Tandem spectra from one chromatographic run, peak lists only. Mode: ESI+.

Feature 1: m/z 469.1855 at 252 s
| m/z | rel. int. |
|---|---|
| 81.071 | 8 |
| 84.082 | 7 |
| 97.102 | 2 |
| 102.092 | 46 |
| 103.096 | 3 |
| 107.087 | 2 |
| 123.109 | 4 |
| 123.119 | 27 |
| 133.065 | 53 |
| 134.070 | 8 |
| 184.172 | 7 |
| 319.115 | 16 |
| 423.179 | 13 |
| 424.188 | 3 |
| 451.174 | 27 |
| 452.179 | 14 |
| 453.186 | 8 |
| 469.183 | 100 |

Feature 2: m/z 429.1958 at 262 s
| m/z | rel. int. |
|---|---|
| 83.050 | 7 |
| 105.071 | 6 |
| 107.087 | 5 |
| 111.046 | 5 |
| 119.086 | 100 |
| 120.091 | 7 |
| 123.082 | 6 |
| 123.119 | 6 |
| 129.056 | 7 |
| 133.065 | 92 |
| 134.068 | 13 |
| 135.082 | 11 |
| 147.065 | 9 |
| 216.126 | 6 |

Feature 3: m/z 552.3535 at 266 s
| m/z | rel. int. |
|---|---|
| 81.071 | 6 |
| 115.040 | 5 |
| 123.117 | 28 |
| 195.141 | 6 |
| 298.206 | 8 |
| 338.195 | 5 |
| 338.232 | 100 |
| 339.236 | 20 |
| 364.254 | 6 |
| 552.354 | 38 |

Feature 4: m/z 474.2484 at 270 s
| m/z | rel. int. |
|---|---|
| 81.071 | 7 |
| 83.050 | 6 |
| 99.045 | 8 |
| 119.087 | 100 |
| 120.090 | 8 |
| 123.118 | 28 |
| 129.056 | 8 |
| 133.065 | 73 |
| 147.067 | 25 |
| 295.122 | 6 |
| 321.329 | 6 |
| 339.161 | 6 |
| 373.449 | 7 |
| 423.122 | 7 |
| 429.199 | 11 |
| 433.308 | 6 |
| 436.429 | 6 |
| 459.675 | 6 |

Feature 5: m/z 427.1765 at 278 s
| m/z | rel. int. |
|---|---|
| 97.029 | 21 |
| 105.071 | 5 |
| 119.087 | 4 |
| 123.119 | 5 |
| 133.065 | 100 |
| 134.068 | 12 |
| 140.109 | 7 |
| 151.077 | 5 |

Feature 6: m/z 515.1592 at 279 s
| m/z | rel. int. |
|---|---|
| 143.004 | 18 |
| 161.012 | 14 |
| 185.015 | 13 |
| 225.043 | 100 |
| 226.050 | 9 |
| 243.054 | 58 |
| 251.063 | 18 |
| 265.074 | 21 |
| 267.058 | 21 |
| 275.064 | 10 |
| 281.073 | 9 |
| 293.075 | 24 |
| 323.087 | 10 |
| 341.107 | 14 |
| 395.116 | 25 |
| 469.153 | 21 |
| 487.163 | 20 |
| 515.158 | 25 |

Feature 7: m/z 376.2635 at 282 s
| m/z | rel. int. |
|---|---|
| 95.087 | 1 |
| 97.066 | 2 |
| 121.103 | 2 |
| 123.118 | 2 |
| 133.157 | 1 |
| 209.114 | 1 |
| 209.132 | 6 |
| 218.131 | 2 |
| 275.179 | 1 |
| 292.207 | 6 |
| 293.191 | 8 |
| 302.186 | 14 |
| 303.194 | 4 |
| 358.252 | 2 |
| 376.260 | 100 |

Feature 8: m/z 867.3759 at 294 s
| m/z | rel. int. |
|---|---|
| 437.193 | 22 |
| 438.197 | 7 |
| 453.108 | 4 |
| 453.167 | 100 |
| 454.170 | 27 |
| 455.168 | 6 |

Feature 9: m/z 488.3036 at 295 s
| m/z | rel. int. |
|---|---|
| 75.100 | 71 |
| 76.077 | 26 |
| 81.071 | 9 |
| 95.087 | 6 |
| 102.093 | 9 |
| 119.087 | 100 |
| 120.090 | 23 |
| 122.045 | 6 |
| 123.082 | 7 |
| 123.118 | 30 |
| 125.098 | 8 |
| 133.065 | 46 |
| 134.070 | 7 |
| 135.082 | 11 |
| 141.093 | 9 |
| 402.071 | 6 |

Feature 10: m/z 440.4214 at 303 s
| m/z | rel. int. |
|---|---|
| 133.066 | 4 |
| 197.201 | 45 |
| 198.207 | 4 |
| 377.353 | 27 |
| 378.356 | 9 |
| 395.363 | 100 |
| 396.366 | 37 |

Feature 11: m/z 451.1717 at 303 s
| m/z | rel. int. |
|---|---|
| 78.062 | 1 |
| 101.061 | 1 |
| 107.086 | 1 |
| 123.043 | 1 |
| 123.082 | 1 |
| 123.118 | 1 |
| 150.872 | 1 |
| 282.096 | 1 |
| 317.104 | 1 |
| 339.337 | 1 |
| 346.179 | 1 |
| 451.171 | 100 |

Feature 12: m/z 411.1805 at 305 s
| m/z | rel. int. |
|---|---|
| 83.051 | 12 |
| 87.045 | 4 |
| 93.035 | 4 |
| 95.087 | 7 |
| 107.087 | 12 |
| 111.044 | 39 |
| 119.087 | 97 |
| 123.082 | 13 |
| 123.119 | 5 |
| 133.065 | 100 |
| 134.070 | 9 |
| 135.082 | 14 |
| 159.118 | 5 |
| 197.099 | 9 |
| 199.172 | 19 |
| 200.175 | 8 |
| 215.107 | 24 |
| 261.116 | 10 |

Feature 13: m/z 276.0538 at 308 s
| m/z | rel. int. |
|---|---|
| 81.071 | 11 |
| 91.056 | 13 |
| 95.087 | 8 |
| 105.072 | 16 |
| 109.103 | 6 |
| 117.072 | 11 |
| 123.046 | 32 |
| 147.046 | 58 |
| 154.019 | 46 |
| 156.016 | 12 |
| 165.057 | 100 |
| 203.110 | 25 |
| 213.080 | 8 |
| 221.121 | 50 |
| 233.133 | 32 |
| 235.173 | 26 |
| 249.225 | 6 |
| 259.173 | 12 |

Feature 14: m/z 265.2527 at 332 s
| m/z | rel. int. |
|---|---|
| 81.070 | 71 |
| 83.086 | 61 |
| 85.102 | 16 |
| 93.071 | 28 |
| 95.086 | 100 |
| 97.102 | 64 |
| 98.985 | 63 |
| 107.086 | 28 |
| 109.102 | 73 |
| 111.118 | 23 |
| 121.101 | 49 |
| 123.117 | 37 |
| 135.117 | 51 |
| 137.133 | 19 |
| 149.135 | 38 |
| 163.150 | 18 |
| 225.128 | 39 |
| 247.242 | 61 |

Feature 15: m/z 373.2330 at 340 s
| m/z | rel. int. |
|---|---|
| 90.977 | 60 |
| 327.227 | 100 |
| 328.230 | 26 |
| 373.232 | 24 |

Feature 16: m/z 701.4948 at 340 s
| m/z | rel. int. |
|---|---|
| 90.977 | 46 |
| 327.227 | 98 |
| 328.230 | 23 |
| 351.250 | 5 |
| 373.232 | 100 |
| 374.236 | 25 |

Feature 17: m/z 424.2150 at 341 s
| m/z | rel. int. |
|---|---|
| 89.060 | 7 |
| 95.087 | 6 |
| 109.103 | 7 |
| 123.119 | 5 |
| 149.023 | 7 |
| 333.151 | 6 |
| 335.167 | 32 |
| 336.177 | 8 |
| 337.182 | 100 |
| 338.185 | 29 |
| 339.184 | 7 |
| 353.177 | 6 |
| 355.193 | 88 |
| 356.196 | 24 |

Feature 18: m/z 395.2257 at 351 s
| m/z | rel. int. |
|---|---|
| 81.071 | 38 |
| 83.087 | 32 |
| 89.061 | 30 |
| 95.087 | 39 |
| 97.103 | 28 |
| 109.102 | 49 |
| 158.997 | 29 |
| 173.011 | 54 |
| 174.991 | 59 |
| 177.006 | 42 |
| 189.006 | 55 |
| 229.163 | 54 |
| 303.235 | 31 |
| 331.179 | 88 |
| 349.195 | 64 |
| 349.241 | 100 |
| 350.245 | 28 |
| 379.270 | 44 |

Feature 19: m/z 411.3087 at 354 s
| m/z | rel. int. |
|---|---|
| 83.087 | 6 |
| 85.077 | 19 |
| 95.087 | 17 |
| 97.102 | 5 |
| 103.951 | 5 |
| 109.102 | 10 |
| 123.118 | 19 |
| 142.915 | 5 |
| 144.931 | 5 |
| 146.934 | 6 |
| 156.103 | 7 |
| 174.114 | 13 |
| 357.249 | 8 |
| 411.309 | 100 |

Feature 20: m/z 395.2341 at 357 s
| m/z | rel. int. |
|---|---|
| 83.087 | 4 |
| 85.077 | 5 |
| 89.061 | 10 |
| 95.087 | 4 |
| 97.103 | 5 |
| 109.102 | 4 |
| 116.974 | 3 |
| 123.118 | 6 |
| 173.013 | 4 |
| 174.992 | 3 |
| 189.008 | 13 |
| 287.203 | 3 |
| 303.234 | 10 |
| 331.182 | 6 |
| 349.195 | 12 |
| 349.241 | 34 |
| 350.245 | 4 |
| 395.234 | 100 |

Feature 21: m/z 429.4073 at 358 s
| m/z | rel. int. |
|---|---|
| 81.071 | 6 |
| 83.087 | 14 |
| 85.077 | 5 |
| 87.045 | 5 |
| 95.087 | 17 |
| 97.103 | 15 |
| 109.103 | 13 |
| 111.118 | 5 |
| 119.087 | 5 |
| 123.118 | 11 |
| 133.067 | 14 |
| 149.134 | 5 |
| 160.949 | 36 |
| 216.125 | 7 |
| 303.310 | 14 |
| 321.315 | 25 |
| 338.342 | 100 |
| 339.351 | 36 |

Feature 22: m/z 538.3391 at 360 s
| m/z | rel. int. |
|---|---|
| 89.060 | 12 |
| 133.088 | 7 |
| 413.271 | 5 |
| 413.324 | 100 |
| 414.327 | 30 |
| 457.352 | 7 |
| 458.355 | 7 |

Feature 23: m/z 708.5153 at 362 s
| m/z | rel. int. |
|---|---|
| 89.060 | 14 |
| 133.088 | 9 |
| 327.084 | 9 |
| 383.140 | 28 |
| 439.203 | 55 |
| 440.207 | 19 |
| 495.266 | 100 |
| 496.268 | 34 |
| 497.279 | 6 |
| 551.327 | 46 |
| 552.330 | 20 |
| 607.391 | 40 |
| 608.394 | 25 |
| 663.453 | 29 |
| 664.455 | 21 |

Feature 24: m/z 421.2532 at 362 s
| m/z | rel. int. |
|---|---|
| 149.023 | 22 |
| 171.138 | 23 |
| 174.993 | 11 |
| 177.008 | 7 |
| 189.008 | 11 |
| 335.166 | 16 |
| 337.182 | 25 |
| 338.192 | 7 |
| 339.204 | 15 |
| 340.208 | 7 |
| 353.186 | 7 |
| 355.193 | 21 |
| 357.209 | 100 |
| 358.218 | 26 |
| 359.210 | 17 |
| 375.218 | 47 |
| 376.223 | 14 |
| 377.220 | 12 |

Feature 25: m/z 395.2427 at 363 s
| m/z | rel. int. |
|---|---|
| 81.071 | 6 |
| 85.077 | 4 |
| 89.061 | 10 |
| 95.087 | 11 |
| 109.103 | 14 |
| 110.072 | 25 |
| 112.088 | 5 |
| 123.118 | 4 |
| 133.088 | 3 |
| 135.118 | 4 |
| 287.206 | 3 |
| 303.234 | 4 |
| 304.236 | 3 |
| 305.248 | 4 |
| 349.198 | 5 |
| 349.235 | 31 |
| 350.244 | 6 |
| 395.241 | 100 |

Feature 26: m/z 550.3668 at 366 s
| m/z | rel. int. |
|---|---|
| 135.118 | 4 |
| 193.159 | 29 |
| 221.153 | 19 |
| 291.078 | 20 |
| 347.140 | 42 |
| 348.149 | 7 |
| 403.203 | 100 |
| 404.206 | 28 |
| 459.266 | 62 |
| 460.267 | 21 |

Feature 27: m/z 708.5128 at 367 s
| m/z | rel. int. |
|---|---|
| 327.077 | 10 |
| 383.140 | 26 |
| 384.144 | 9 |
| 439.203 | 52 |
| 440.207 | 19 |
| 495.266 | 100 |
| 496.269 | 36 |
| 497.271 | 5 |
| 551.328 | 46 |
| 552.332 | 22 |
| 607.391 | 54 |
| 608.394 | 25 |
| 663.453 | 41 |
| 664.457 | 25 |

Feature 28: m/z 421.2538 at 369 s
| m/z | rel. int. |
|---|---|
| 85.077 | 6 |
| 89.061 | 17 |
| 133.087 | 5 |
| 171.140 | 20 |
| 173.013 | 8 |
| 174.993 | 18 |
| 189.008 | 14 |
| 203.024 | 6 |
| 335.173 | 21 |
| 337.188 | 18 |
| 339.197 | 25 |
| 355.199 | 21 |
| 357.209 | 100 |
| 358.219 | 28 |
| 359.216 | 23 |
| 375.218 | 45 |
| 376.225 | 12 |
| 377.226 | 14 |

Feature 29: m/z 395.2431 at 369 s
| m/z | rel. int. |
|---|---|
| 85.077 | 3 |
| 89.061 | 8 |
| 109.102 | 5 |
| 110.072 | 7 |
| 174.992 | 5 |
| 269.848 | 4 |
| 287.205 | 4 |
| 303.060 | 4 |
| 303.234 | 13 |
| 304.236 | 4 |
| 330.186 | 5 |
| 331.184 | 13 |
| 349.195 | 6 |
| 349.234 | 44 |
| 350.245 | 6 |
| 379.314 | 4 |
| 395.241 | 100 |

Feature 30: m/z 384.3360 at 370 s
| m/z | rel. int. |
|---|---|
| 81.071 | 32 |
| 83.087 | 42 |
| 85.102 | 10 |
| 92.054 | 29 |
| 95.087 | 38 |
| 97.102 | 38 |
| 109.103 | 30 |
| 111.118 | 12 |
| 121.103 | 11 |
| 123.118 | 20 |
| 135.118 | 21 |
| 149.134 | 10 |
| 303.307 | 11 |
| 321.322 | 26 |
| 338.341 | 84 |
| 339.352 | 23 |
| 367.357 | 100 |
| 368.367 | 30 |

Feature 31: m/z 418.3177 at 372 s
| m/z | rel. int. |
|---|---|
| 83.087 | 5 |
| 85.102 | 62 |
| 95.087 | 5 |
| 149.023 | 100 |
| 171.140 | 17 |

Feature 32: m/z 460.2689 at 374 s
| m/z | rel. int. |
|---|---|
| 89.061 | 4 |
| 109.103 | 5 |
| 119.086 | 100 |
| 120.090 | 4 |
| 135.082 | 17 |
| 235.054 | 6 |
| 291.083 | 5 |
| 347.145 | 8 |
| 348.147 | 5 |
| 357.216 | 14 |
| 403.209 | 17 |
| 404.214 | 7 |

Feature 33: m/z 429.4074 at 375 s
| m/z | rel. int. |
|---|---|
| 83.087 | 10 |
| 85.077 | 21 |
| 87.045 | 15 |
| 95.087 | 14 |
| 97.103 | 17 |
| 105.072 | 11 |
| 109.102 | 15 |
| 123.966 | 12 |
| 187.978 | 10 |
| 321.320 | 17 |
| 338.341 | 100 |
| 339.351 | 46 |
| 360.685 | 12 |

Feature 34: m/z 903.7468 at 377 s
| m/z | rel. int. |
|---|---|
| 81.067 | 6 |
| 81.071 | 20 |
| 87.045 | 7 |
| 89.061 | 24 |
| 95.017 | 38 |
| 95.087 | 11 |
| 97.103 | 7 |
| 115.077 | 5 |
| 128.083 | 6 |
| 133.087 | 11 |
| 145.070 | 6 |
| 147.048 | 11 |
| 178.207 | 6 |
| 309.843 | 6 |
| 474.796 | 7 |
| 903.738 | 100 |

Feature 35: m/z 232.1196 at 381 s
| m/z | rel. int. |
|---|---|
| 83.062 | 44 |
| 107.061 | 14 |
| 110.073 | 8 |
| 124.088 | 7 |
| 148.089 | 21 |
| 149.084 | 6 |
| 150.066 | 100 |
| 151.070 | 10 |
| 167.008 | 5 |
| 190.112 | 6 |
| 232.123 | 50 |

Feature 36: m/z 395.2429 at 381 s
| m/z | rel. int. |
|---|---|
| 81.071 | 9 |
| 83.087 | 7 |
| 85.066 | 16 |
| 85.077 | 8 |
| 85.102 | 6 |
| 89.061 | 5 |
| 95.087 | 18 |
| 97.103 | 19 |
| 109.103 | 20 |
| 111.118 | 7 |
| 123.118 | 6 |
| 189.008 | 8 |
| 303.233 | 7 |
| 349.235 | 47 |
| 350.243 | 14 |
| 354.372 | 37 |
| 355.382 | 17 |
| 395.241 | 100 |

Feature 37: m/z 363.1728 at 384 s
| m/z | rel. int. |
|---|---|
| 89.061 | 15 |
| 95.087 | 4 |
| 121.102 | 4 |
| 149.024 | 29 |
| 151.099 | 5 |
| 197.064 | 4 |
| 251.047 | 100 |
| 252.053 | 9 |
| 307.110 | 40 |
| 363.178 | 15 |

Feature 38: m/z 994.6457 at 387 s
| m/z | rel. int. |
|---|---|
| 95.017 | 8 |
| 171.053 | 5 |
| 251.051 | 21 |
| 307.109 | 47 |
| 363.172 | 100 |
| 364.182 | 30 |
| 374.426 | 5 |
| 418.125 | 6 |
| 419.233 | 40 |
| 420.241 | 8 |
| 475.296 | 40 |
| 476.308 | 8 |
| 486.857 | 6 |
| 519.269 | 5 |
| 520.282 | 11 |
| 520.353 | 92 |
| 521.296 | 6 |
| 521.368 | 28 |

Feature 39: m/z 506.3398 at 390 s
| m/z | rel. int. |
|---|---|
| 251.047 | 34 |
| 252.050 | 5 |
| 307.109 | 52 |
| 308.112 | 10 |
| 363.172 | 100 |
| 364.175 | 28 |
| 419.234 | 49 |
| 420.238 | 16 |
| 475.297 | 23 |
| 476.301 | 8 |

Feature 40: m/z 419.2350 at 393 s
| m/z | rel. int. |
|---|---|
| 85.102 | 17 |
| 95.087 | 5 |
| 109.102 | 4 |
| 149.025 | 19 |
| 171.141 | 23 |
| 241.725 | 5 |
| 251.023 | 7 |
| 251.047 | 100 |
| 252.054 | 17 |
| 307.109 | 70 |
| 308.115 | 8 |
| 309.186 | 6 |
| 357.212 | 9 |
| 363.172 | 66 |
| 364.181 | 21 |
| 365.254 | 24 |
| 375.225 | 5 |

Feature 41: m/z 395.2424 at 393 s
| m/z | rel. int. |
|---|---|
| 81.071 | 11 |
| 83.087 | 7 |
| 85.066 | 19 |
| 85.077 | 7 |
| 95.087 | 8 |
| 97.102 | 10 |
| 109.102 | 8 |
| 110.072 | 6 |
| 111.118 | 5 |
| 349.235 | 40 |
| 350.245 | 8 |
| 379.810 | 5 |
| 389.796 | 5 |
| 395.241 | 100 |

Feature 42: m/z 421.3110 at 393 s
| m/z | rel. int. |
|---|---|
| 85.102 | 1 |
| 89.061 | 2 |
| 109.102 | 1 |
| 133.088 | 1 |
| 171.139 | 1 |
| 309.190 | 6 |
| 310.191 | 2 |
| 365.247 | 19 |
| 366.250 | 7 |
| 375.258 | 1 |
| 421.310 | 100 |

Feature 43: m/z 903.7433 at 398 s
| m/z | rel. int. |
|---|---|
| 79.056 | 5 |
| 81.071 | 16 |
| 87.045 | 5 |
| 89.061 | 7 |
| 93.071 | 6 |
| 95.017 | 6 |
| 95.087 | 10 |
| 109.103 | 5 |
| 117.092 | 6 |
| 121.102 | 6 |
| 135.118 | 6 |
| 147.049 | 8 |
| 309.284 | 5 |
| 573.367 | 6 |
| 621.488 | 13 |
| 622.501 | 6 |
| 815.495 | 5 |
| 903.740 | 100 |

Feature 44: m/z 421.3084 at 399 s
| m/z | rel. int. |
|---|---|
| 83.050 | 2 |
| 83.087 | 3 |
| 85.077 | 2 |
| 85.103 | 2 |
| 87.045 | 2 |
| 89.061 | 7 |
| 95.087 | 3 |
| 109.102 | 3 |
| 121.103 | 2 |
| 133.087 | 2 |
| 171.139 | 2 |
| 189.008 | 2 |
| 195.124 | 2 |
| 300.921 | 2 |
| 309.188 | 3 |
| 365.247 | 16 |
| 366.257 | 6 |
| 421.309 | 100 |

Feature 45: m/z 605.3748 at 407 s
| m/z | rel. int. |
|---|---|
| 85.077 | 100 |
| 131.083 | 14 |
| 177.130 | 18 |
| 207.105 | 5 |
| 263.167 | 8 |
| 514.001 | 4 |

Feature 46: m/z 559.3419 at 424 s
| m/z | rel. int. |
|---|---|
| 95.051 | 5 |
| 127.023 | 5 |
| 128.923 | 7 |
| 149.098 | 5 |
| 183.086 | 5 |
| 204.954 | 9 |
| 222.944 | 4 |
| 222.965 | 77 |
| 223.967 | 7 |
| 278.999 | 5 |
| 279.027 | 100 |
| 280.030 | 16 |
| 281.025 | 7 |
| 335.090 | 17 |

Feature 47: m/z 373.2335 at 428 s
| m/z | rel. int. |
|---|---|
| 85.077 | 6 |
| 89.061 | 5 |
| 90.977 | 58 |
| 327.227 | 100 |
| 328.202 | 5 |
| 328.236 | 26 |
| 373.239 | 14 |

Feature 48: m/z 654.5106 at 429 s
| m/z | rel. int. |
|---|---|
| 177.130 | 7 |
| 191.109 | 5 |
| 233.190 | 31 |
| 237.115 | 7 |
| 273.189 | 5 |
| 295.174 | 14 |
| 349.221 | 6 |
| 377.214 | 5 |
| 451.291 | 5 |
| 563.421 | 16 |
| 564.420 | 5 |
| 581.433 | 5 |
| 591.493 | 6 |
| 619.472 | 100 |
| 620.476 | 53 |
| 621.487 | 6 |
| 637.488 | 8 |
| 638.500 | 5 |

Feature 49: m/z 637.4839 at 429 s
| m/z | rel. int. |
|---|---|
| 177.130 | 17 |
| 191.110 | 13 |
| 219.105 | 12 |
| 233.190 | 63 |
| 234.197 | 12 |
| 237.116 | 15 |
| 293.159 | 11 |
| 295.169 | 25 |
| 349.216 | 21 |
| 377.218 | 12 |
| 395.229 | 13 |
| 405.306 | 15 |
| 433.282 | 17 |
| 451.291 | 15 |
| 563.407 | 27 |
| 564.424 | 15 |
| 619.472 | 100 |
| 620.476 | 65 |

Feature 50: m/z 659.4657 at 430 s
| m/z | rel. int. |
|---|---|
| 105.966 | 1 |
| 132.822 | 1 |
| 162.046 | 1 |
| 419.263 | 6 |
| 491.282 | 2 |
| 602.627 | 1 |
| 659.464 | 100 |

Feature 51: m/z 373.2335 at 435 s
| m/z | rel. int. |
|---|---|
| 80.949 | 4 |
| 90.978 | 55 |
| 327.227 | 100 |
| 328.231 | 26 |
| 367.294 | 4 |
| 373.238 | 25 |

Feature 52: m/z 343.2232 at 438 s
| m/z | rel. int. |
|---|---|
| 80.949 | 6 |
| 85.077 | 7 |
| 86.062 | 4 |
| 89.061 | 21 |
| 90.978 | 20 |
| 95.087 | 5 |
| 97.103 | 5 |
| 105.035 | 54 |
| 107.969 | 22 |
| 133.087 | 19 |
| 144.949 | 4 |
| 145.847 | 4 |
| 163.075 | 73 |
| 164.081 | 18 |
| 176.074 | 5 |
| 299.200 | 30 |
| 327.206 | 9 |
| 343.222 | 100 |

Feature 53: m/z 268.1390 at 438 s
| m/z | rel. int. |
|---|---|
| 81.071 | 7 |
| 87.045 | 7 |
| 89.060 | 53 |
| 90.977 | 51 |
| 95.087 | 20 |
| 98.986 | 75 |
| 109.103 | 7 |
| 110.072 | 8 |
| 132.989 | 7 |
| 133.088 | 32 |
| 157.007 | 7 |
| 158.966 | 23 |
| 177.114 | 7 |
| 185.003 | 12 |
| 195.123 | 100 |
| 199.114 | 7 |
| 223.121 | 24 |
| 225.130 | 9 |

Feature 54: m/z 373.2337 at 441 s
| m/z | rel. int. |
|---|---|
| 90.977 | 72 |
| 327.227 | 100 |
| 328.232 | 25 |
| 329.249 | 4 |
| 373.235 | 27 |

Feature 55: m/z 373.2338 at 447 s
| m/z | rel. int. |
|---|---|
| 90.977 | 62 |
| 327.227 | 100 |
| 328.230 | 30 |
| 373.236 | 30 |

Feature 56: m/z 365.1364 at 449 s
| m/z | rel. int. |
|---|---|
| 90.978 | 24 |
| 123.119 | 28 |
| 125.083 | 22 |
| 184.892 | 100 |
| 200.956 | 25 |
| 257.229 | 43 |
| 303.235 | 84 |
| 319.228 | 38 |

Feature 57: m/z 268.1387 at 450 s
| m/z | rel. int. |
|---|---|
| 81.071 | 11 |
| 83.087 | 7 |
| 89.061 | 47 |
| 90.977 | 100 |
| 95.087 | 11 |
| 98.986 | 85 |
| 107.087 | 8 |
| 109.103 | 10 |
| 132.989 | 26 |
| 133.088 | 37 |
| 157.008 | 7 |
| 158.954 | 7 |
| 158.966 | 24 |
| 185.003 | 24 |
| 195.123 | 81 |
| 199.113 | 7 |
| 213.130 | 8 |
| 223.121 | 30 |

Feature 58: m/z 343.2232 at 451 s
| m/z | rel. int. |
|---|---|
| 80.949 | 7 |
| 85.077 | 5 |
| 87.045 | 5 |
| 89.061 | 23 |
| 90.978 | 17 |
| 95.051 | 6 |
| 105.035 | 48 |
| 106.038 | 6 |
| 107.968 | 18 |
| 110.073 | 5 |
| 123.118 | 4 |
| 133.087 | 16 |
| 163.075 | 75 |
| 164.081 | 7 |
| 299.199 | 16 |
| 327.206 | 10 |
| 333.399 | 4 |
| 343.222 | 100 |

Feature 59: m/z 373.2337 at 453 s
| m/z | rel. int. |
|---|---|
| 90.977 | 64 |
| 327.227 | 100 |
| 328.230 | 24 |
| 373.238 | 26 |

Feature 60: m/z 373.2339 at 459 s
| m/z | rel. int. |
|---|---|
| 90.977 | 83 |
| 327.192 | 5 |
| 327.227 | 100 |
| 328.230 | 31 |
| 373.239 | 17 |

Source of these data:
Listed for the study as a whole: Homo sapiens, environmental samples
Acquired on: Orbitrap (Q-Exactive)
Study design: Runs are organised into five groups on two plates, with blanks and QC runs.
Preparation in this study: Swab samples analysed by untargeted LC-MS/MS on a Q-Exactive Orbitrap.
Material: swab
